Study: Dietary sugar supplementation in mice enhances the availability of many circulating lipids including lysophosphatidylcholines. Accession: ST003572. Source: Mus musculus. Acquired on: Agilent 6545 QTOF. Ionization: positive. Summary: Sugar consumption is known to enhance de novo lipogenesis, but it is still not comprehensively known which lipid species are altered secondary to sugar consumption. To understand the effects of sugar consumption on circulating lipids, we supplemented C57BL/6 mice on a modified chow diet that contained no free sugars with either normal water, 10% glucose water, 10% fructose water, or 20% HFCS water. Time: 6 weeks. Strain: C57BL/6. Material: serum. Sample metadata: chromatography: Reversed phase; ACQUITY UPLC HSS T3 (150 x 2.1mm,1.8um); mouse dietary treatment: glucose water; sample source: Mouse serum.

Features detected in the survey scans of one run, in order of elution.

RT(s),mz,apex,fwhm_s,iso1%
1059,548.5,5.3e2,6,-
1059,845.7,4.6e2,13,-
1059,1619.2,3.5e2,7,-
1059,1536.2,1.3e3,5,110
1059,752.6,9.9e2,8,-
1059,1213.9,7.6e2,6,-
1059,369.4,4.5e2,5,-
1059,1213.4,4.4e2,6,-
1059,1190.9,4.2e2,3,-
1059,660.5,3.8e2,25,-
1059,1231.4,3.7e2,4,-
1060,1202.4,1.3e3,6,39
1060,798.1,1.3e3,7,-
1060,795.6,7.7e2,11,46
1060,1244.4,3.2e2,5,-
1060,672.4,2.9e2,8,-
1060,1201.9,1.7e3,6,46
1060,1594.2,1.6e3,6,110
1060,766.6,6.1e2,7,-
1060,830.6,5.9e2,10,53
1060,1230.9,4.5e2,3,81
1060,1594.7,4.2e2,5,-
1060,907.6,3.4e2,9,-
1060,1189.4,3.3e2,6,-
1060,566.6,3.2e2,2,-
1061,797.6,1.4e3,7,58
1061,1006.5,7.4e2,16,-
1061,1214.4,5.1e2,7,-
1061,1188.9,4.2e2,5,-
1061,1244.9,3.7e2,2,-
1061,1201.4,1.1e3,6,-
1061,984.5,1.1e3,13,55
1061,908.6,4.1e2,11,-
1061,1236.4,3.4e2,5,-
1061,1235.9,3.3e2,4,-
1061,864.5,3.1e2,7,-
1062,844.7,8.1e2,12,-
1062,825.6,1.7e3,11,42
1063,866.5,1.6e3,14,-
1063,894.6,1.5e3,14,36
1063,819.6,1.3e3,9,-
1063,868.5,9.3e2,14,-
1063,1007.5,4.3e2,13,-
1063,848.6,4.1e2,9,-
1063,919.6,3.6e2,8,-
1063,792.6,2.9e2,3,-
1063,961.5,2.8e2,5,-
1063,1235.4,2.8e2,5,-
1064,919.1,2.6e2,3,-
1065,840.6,7.3e2,8,-
1065,848.6,4.3e2,8,-
1065,944.6,7.6e2,12,71
1065,625.6,6.9e2,7,47
1065,909.5,4.3e2,9,-
1066,790.5,1.3e3,7,59
1066,538.5,1.2e3,6,35
1066,520.5,6.9e2,6,55
1066,484.4,4.1e2,21,-
1066,776.6,3.8e2,6,-
1066,841.6,3.8e2,4,-
1067,744.6,3.9e2,5,-
1067,1029.5,3.3e2,5,-
1068,844.7,4.4e2,2,-
1068,1272.6,3.0e2,4,-
1068,780.6,2.6e2,3,-
1069,774.5,4.4e2,8,68
1069,753.6,3.8e2,4,-
1070,644.3,4.4e2,4,-
1070,832.6,1.5e3,4,-
1070,627.3,1.0e3,5,-
1070,1028.5,3.9e2,12,-
1071,283.3,7.9e2,24,-
1071,335.2,5.2e2,5,-
1071,776.6,5.0e2,3,80
1071,220.9,5.6e2,17,-
1072,628.3,3.5e2,2,-
1072,643.3,9.1e2,6,-
1072,748.5,4.4e2,16,-
1072,264.9,3.9e2,6,-
1072,429.4,3.7e2,15,-
1072,936.6,3.7e2,15,-
1073,227.0,3.6e2,6,-
1074,673.6,1.2e3,5,46
1074,961.8,4.6e2,5,-
1074,687.6,4.5e2,4,-
1075,586.5,6.4e2,7,41
1075,608.5,6.3e2,5,-
1076,744.6,7.7e2,5,-
1077,445.4,1.4e3,9,-
1077,159.0,5.2e2,35,-
1077,858.6,4.9e2,9,63
1077,797.6,3.2e2,7,-
1078,842.6,8.1e2,10,64
1078,616.5,4.6e2,172,-
1078,704.5,3.5e2,10,-
1079,902.6,1.7e3,7,44
1079,832.6,8.4e2,5,-
1079,846.6,4.0e2,10,-
1079,1010.6,3.8e2,5,-
1079,774.6,1.2e3,4,49
1079,892.6,8.2e2,13,-
1079,446.4,4.5e2,9,-
1079,851.6,4.1e2,11,-
1079,936.6,3.5e2,5,-
1079,908.6,3.0e2,8,-
1079,678.5,2.8e2,3,-
1080,821.6,1.3e3,4,-
1080,919.6,1.2e3,9,64
1080,484.4,3.3e2,2,-
1080,1032.5,3.3e2,5,-
1080,832.6,7.1e2,9,-
1080,744.6,5.9e2,5,-
1080,835.1,3.2e2,4,-
1081,838.6,4.1e2,14,-
1081,791.6,3.4e2,4,-
1082,822.6,8.9e2,7,-
1082,360.4,5.4e2,7,-
1082,752.6,3.3e2,3,-
1083,790.6,8.3e2,8,-
1083,888.5,4.3e2,5,65
1083,878.6,4.3e2,3,-
1083,794.6,9.7e2,8,-
1083,563.5,9.6e2,6,38
1083,863.7,9.1e2,7,54
1083,796.6,6.3e2,14,-
1083,775.6,4.7e2,4,-
1083,664.6,4.6e2,4,-
1083,607.5,3.3e2,4,-
1083,721.6,3.0e2,2,-
1084,752.6,6.6e2,3,43
1084,1471.9,4.2e2,6,-
1084,823.6,3.5e2,7,-
1084,974.5,3.1e2,6,-
1084,825.6,3.0e2,2,-
1084,585.4,6.1e2,7,-
1085,720.6,6.0e2,11,-
1085,752.6,6.5e2,2,44
1085,768.9,5.5e2,6,-
1085,1470.9,5.3e2,6,-
1085,567.4,3.7e2,12,-
1085,816.6,3.4e2,8,-
1086,1492.9,5.7e2,7,107
1086,795.6,5.3e2,7,-
1086,803.6,4.5e2,5,-
1086,769.5,4.3e2,10,-
1086,824.6,7.1e2,9,62
1086,501.4,3.0e2,3,-
1086,780.6,2.6e2,4,-
1087,716.4,3.8e2,6,-
1087,722.5,2.8e2,3,-
1087,663.5,5.1e2,13,-
1088,1109.7,5.3e2,5,66
1088,761.6,7.4e2,2,-
1090,283.3,8.7e2,29,-
1090,535.4,3.9e2,3,-
1091,658.6,3.2e2,4,-
1091,704.5,3.0e2,15,-
1092,768.6,5.8e2,15,-
1092,540.5,4.7e2,3,-
1092,788.6,4.7e2,8,-
1093,562.5,5.1e2,5,-
1093,958.5,2.8e2,4,-
1093,823.5,9.9e2,7,-
1093,907.5,3.7e2,5,-
1094,761.6,7.2e2,4,-
1094,865.7,5.9e2,4,-
1094,866.7,5.2e2,5,-
1094,784.6,1.2e3,6,-
1094,714.5,5.2e2,5,-
1094,890.5,4.9e2,6,59
1094,805.6,4.5e2,11,-
1094,820.6,3.5e2,2,-
1094,284.3,2.8e2,4,-
1095,450.4,4.4e2,5,-
1095,806.6,4.3e2,8,-
1095,816.5,2.9e2,4,-
1095,998.5,3.1e2,3,-
1095,908.5,2.8e2,9,-
1096,865.7,7.3e2,3,-
1096,785.6,5.4e2,6,-
1096,879.7,4.2e2,6,69
1096,822.6,4.2e2,10,-
1096,1020.5,2.8e2,3,-
1096,796.6,1.7e3,5,61
1096,804.6,5.2e2,6,-
1097,800.6,1.4e3,11,51
1097,639.5,3.0e2,3,-
1097,818.6,4.4e2,12,-
1098,761.6,6.4e2,14,-
1098,838.6,7.7e2,9,-
1098,936.6,3.6e2,3,-
1099,703.5,3.6e2,3,-
1099,796.6,1.5e3,5,-
1099,788.6,3.4e2,5,-
1099,284.3,3.2e2,7,-
1099,535.4,3.2e2,5,-
1100,220.9,5.3e2,27,-
1100,702.5,5.7e2,8,-
1100,822.6,4.2e2,5,-
1101,1096.0,3.1e2,3,-
